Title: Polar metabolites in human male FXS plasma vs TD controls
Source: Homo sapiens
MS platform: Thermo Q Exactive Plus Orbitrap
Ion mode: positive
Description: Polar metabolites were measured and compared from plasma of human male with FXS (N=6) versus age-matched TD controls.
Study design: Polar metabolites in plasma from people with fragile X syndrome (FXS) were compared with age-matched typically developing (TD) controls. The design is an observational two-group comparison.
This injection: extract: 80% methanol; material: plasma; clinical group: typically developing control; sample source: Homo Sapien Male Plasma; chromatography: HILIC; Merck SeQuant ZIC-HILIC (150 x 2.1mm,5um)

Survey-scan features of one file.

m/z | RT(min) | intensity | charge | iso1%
182.084 | 4.94 | 1.0e5 | - | -
242.158 | 4.94 | 9.5e4 | - | -
208.108 | 4.94 | 9.5e4 | - | -
252.048 | 4.94 | 8.9e4 | - | -
119.049 | 4.94 | 8.5e4 | - | -
156.102 | 4.94 | 6.9e4 | - | -
136.087 | 4.96 | 2.1e5 | - | -
181.097 | 4.96 | 2.0e5 | - | -
190.097 | 4.96 | 1.0e5 | - | -
112.095 | 4.96 | 8.8e4 | - | -
140.082 | 4.98 | 2.1e5 | - | -
200.128 | 4.98 | 1.2e5 | - | -
184.108 | 4.98 | 1.1e5 | - | -
105.074 | 4.98 | 7.8e4 | - | -
546.487 | 4.98 | 7.1e4 | - | -
103.087 | 4.98 | 6.0e4 | - | -
126.066 | 5.01 | 2.1e5 | - | -
156.113 | 5.01 | 1.5e5 | - | -
98.060 | 5.01 | 1.4e5 | - | -
142.050 | 5.01 | 1.2e5 | - | -
163.086 | 5.01 | 1.1e5 | - | -
184.073 | 5.01 | 9.1e4 | - | -
151.061 | 5.01 | 9.1e4 | - | -
238.118 | 5.01 | 8.4e4 | - | -
202.108 | 5.01 | 8.4e4 | - | -
161.096 | 5.01 | 8.1e4 | - | -
188.092 | 5.01 | 8.0e4 | - | -
182.048 | 5.01 | 7.4e4 | - | -
214.099 | 5.01 | 6.3e4 | - | -
161.128 | 5.03 | 3.7e5 | - | -
99.092 | 5.03 | 2.3e5 | - | -
133.097 | 5.03 | 1.7e5 | - | -
231.134 | 5.03 | 1.6e5 | - | -
118.082 | 5.03 | 1.5e5 | - | -
128.953 | 5.03 | 1.3e5 | - | -
195.122 | 5.03 | 1.3e5 | - | -
160.062 | 5.03 | 8.5e4 | - | -
139.098 | 5.03 | 7.9e4 | - | -
174.112 | 5.03 | 6.1e4 | - | -
122.077 | 5.03 | 5.9e4 | - | -
128.090 | 5.03 | 5.8e4 | - | -
100.051 | 5.03 | 5.2e4 | - | -
88.112 | 5.06 | 3.7e5 | - | -
250.093 | 5.06 | 3.4e5 | - | -
232.040 | 5.06 | 2.5e5 | - | -
118.083 | 5.06 | 1.1e5 | - | -
160.901 | 5.06 | 9.5e4 | - | -
316.136 | 5.06 | 7.1e4 | - | -
104.104 | 5.06 | 6.7e4 | - | -
210.133 | 5.06 | 6.6e4 | - | -
184.144 | 5.06 | 6.4e4 | - | -
400.244 | 5.06 | 6.0e4 | - | -
175.098 | 5.06 | 6.0e4 | - | -
144.927 | 5.06 | 5.3e4 | - | -
186.112 | 5.08 | 8.9e4 | - | -
210.123 | 5.08 | 8.4e4 | - | -
249.144 | 5.08 | 5.6e4 | - | -
257.149 | 5.08 | 5.3e4 | - | -
178.053 | 5.10 | 4.5e5 | - | -
133.043 | 5.10 | 2.2e5 | - | -
200.035 | 5.10 | 2.0e5 | - | -
175.002 | 5.10 | 1.8e5 | - | -
294.154 | 5.10 | 1.7e5 | - | -
182.104 | 5.10 | 1.4e5 | - | -
169.072 | 5.10 | 1.0e5 | - | -
180.113 | 5.10 | 1.0e5 | - | -
212.105 | 5.10 | 8.8e4 | - | -
122.096 | 5.10 | 8.7e4 | - | -
200.092 | 5.10 | 8.1e4 | - | -
284.196 | 5.10 | 7.8e4 | - | -
251.054 | 5.10 | 7.6e4 | - | -
71.061 | 5.10 | 7.4e4 | - | -
169.133 | 5.10 | 7.1e4 | - | -
178.108 | 5.10 | 6.8e4 | - | -
152.057 | 5.10 | 5.9e4 | - | -
135.092 | 5.10 | 5.4e4 | - | -
177.066 | 5.10 | 4.6e4 | - | -
154.097 | 5.13 | 1.5e5 | - | -
137.082 | 5.13 | 1.4e5 | - | -
149.082 | 5.13 | 9.5e4 | - | -
177.113 | 5.13 | 7.7e4 | - | -
236.035 | 5.13 | 6.7e4 | - | -
108.045 | 5.13 | 5.9e4 | - | -
75.056 | 5.13 | 5.3e4 | - | -
200.176 | 5.15 | 2.1e5 | - | -
88.040 | 5.15 | 2.0e5 | - | -
118.091 | 5.15 | 1.4e5 | - | -
119.118 | 5.15 | 9.7e4 | - | -
170.096 | 5.15 | 9.1e4 | - | -
130.097 | 5.15 | 7.7e4 | - | -
268.186 | 5.15 | 5.9e4 | - | -
103.123 | 5.15 | 5.7e4 | - | -
173.128 | 5.18 | 2.8e5 | - | -
217.118 | 5.18 | 1.8e5 | - | -
101.071 | 5.18 | 1.4e5 | - | -
118.123 | 5.18 | 8.5e4 | - | -
151.086 | 5.20 | 2.1e5 | - | -
170.129 | 5.20 | 1.7e5 | - | -
108.081 | 5.20 | 7.1e4 | - | -
120.102 | 5.22 | 1.8e5 | - | -
339.373 | 5.22 | 1.7e5 | - | -
162.102 | 5.22 | 1.4e5 | - | -
177.102 | 5.22 | 1.4e5 | - | -
182.129 | 5.22 | 1.2e5 | - | -
381.079 | 5.22 | 9.4e4 | - | -
172.133 | 5.22 | 7.9e4 | - | -
130.106 | 5.22 | 7.0e4 | - | -
222.123 | 5.22 | 6.4e4 | - | -
104.037 | 5.22 | 5.8e4 | - | -
144.092 | 5.25 | 3.4e5 | - | -
144.087 | 5.25 | 2.5e5 | - | -
262.164 | 5.25 | 2.2e5 | - | -
165.062 | 5.25 | 1.1e5 | - | -
222.017 | 5.25 | 1.1e5 | - | -
286.128 | 5.25 | 8.6e4 | - | -
140.013 | 5.25 | 6.9e4 | - | -
257.258 | 5.25 | 6.7e4 | - | -
112.112 | 5.25 | 5.7e4 | - | -
144.086 | 5.27 | 3.7e5 | - | -
321.217 | 5.27 | 3.3e5 | 1 | 23
192.065 | 5.27 | 3.1e5 | - | -
136.075 | 5.27 | 1.3e5 | - | -
134.117 | 5.27 | 1.1e5 | - | -
181.039 | 5.27 | 9.7e4 | - | -
196.133 | 5.27 | 9.3e4 | - | -
269.100 | 5.27 | 9.1e4 | - | -
405.199 | 5.27 | 8.6e4 | - | -
132.149 | 5.27 | 8.0e4 | - | -
184.068 | 5.27 | 7.7e4 | - | -
291.106 | 5.27 | 7.5e4 | - | -
207.124 | 5.27 | 7.1e4 | - | -
155.154 | 5.29 | 1.3e5 | - | -
192.113 | 5.29 | 1.2e5 | - | -
168.149 | 5.29 | 1.1e5 | - | -
221.092 | 5.29 | 1.1e5 | - | -
215.102 | 5.29 | 7.2e4 | - | -
140.126 | 5.29 | 5.6e4 | - | -
129.139 | 5.32 | 1.9e5 | - | -
198.123 | 5.32 | 1.3e5 | - | -
107.967 | 5.32 | 1.3e5 | - | -
140.070 | 5.32 | 1.2e5 | - | -
319.054 | 5.32 | 1.0e5 | - | -
283.163 | 5.32 | 9.8e4 | - | -
103.087 | 5.32 | 6.4e4 | - | -
247.201 | 5.34 | 4.7e5 | - | -
94.065 | 5.34 | 2.1e5 | - | -
428.275 | 5.34 | 1.7e5 | - | -
314.207 | 5.34 | 1.4e5 | - | -
186.076 | 5.34 | 1.3e5 | - | -
142.106 | 5.34 | 9.6e4 | - | -
208.133 | 5.34 | 9.1e4 | - | -
209.128 | 5.34 | 9.1e4 | - | -
236.072 | 5.34 | 9.0e4 | - | -
83.086 | 5.34 | 4.9e4 | - | -
142.086 | 5.36 | 4.3e5 | - | -
144.157 | 5.36 | 3.6e5 | - | -
202.155 | 5.36 | 2.2e5 | - | -
129.066 | 5.36 | 1.8e5 | - | -
229.191 | 5.36 | 1.2e5 | - | -
216.170 | 5.36 | 1.0e5 | - | -
72.045 | 5.36 | 8.6e4 | - | -
126.091 | 5.36 | 8.4e4 | - | -
152.057 | 5.36 | 8.3e4 | - | -
212.089 | 5.36 | 8.2e4 | - | -
175.086 | 5.36 | 7.4e4 | - | -
119.060 | 5.36 | 6.8e4 | - | -
137.065 | 5.39 | 3.8e5 | - | -
165.102 | 5.39 | 1.9e5 | - | -
184.056 | 5.39 | 1.6e5 | - | -
144.078 | 5.39 | 1.4e5 | - | -
125.084 | 5.39 | 1.2e5 | - | -
118.123 | 5.39 | 1.1e5 | - | -
151.061 | 5.39 | 1.1e5 | - | -
130.106 | 5.39 | 8.8e4 | - | -
124.041 | 5.39 | 8.7e4 | - | -
131.081 | 5.39 | 8.6e4 | - | -
154.086 | 5.39 | 8.3e4 | - | -
190.050 | 5.39 | 8.1e4 | - | -
209.149 | 5.39 | 5.3e4 | - | -
144.120 | 5.41 | 4.7e5 | - | -
161.092 | 5.41 | 2.4e5 | - | -
222.112 | 5.41 | 1.5e5 | - | -
210.079 | 5.41 | 1.5e5 | - | -
205.119 | 5.41 | 1.2e5 | - | -
226.118 | 5.41 | 1.2e5 | - | -
174.097 | 5.41 | 9.2e4 | - | -
184.181 | 5.44 | 1.4e5 | - | -
194.129 | 5.44 | 1.4e5 | - | -
758.568 | 5.44 | 1.3e5 | - | -
96.064 | 5.44 | 1.2e5 | - | -
173.092 | 5.44 | 1.2e5 | - | -
268.186 | 5.44 | 9.0e4 | - | -
109.063 | 5.44 | 9.0e4 | - | -
445.164 | 5.44 | 8.0e4 | - | -
182.092 | 5.44 | 7.7e4 | - | -
98.097 | 5.46 | 2.8e5 | - | -
146.165 | 5.46 | 1.6e5 | - | -
150.103 | 5.46 | 9.4e4 | - | -
105.122 | 5.46 | 8.7e4 | - | -
117.066 | 5.46 | 6.3e4 | - | -
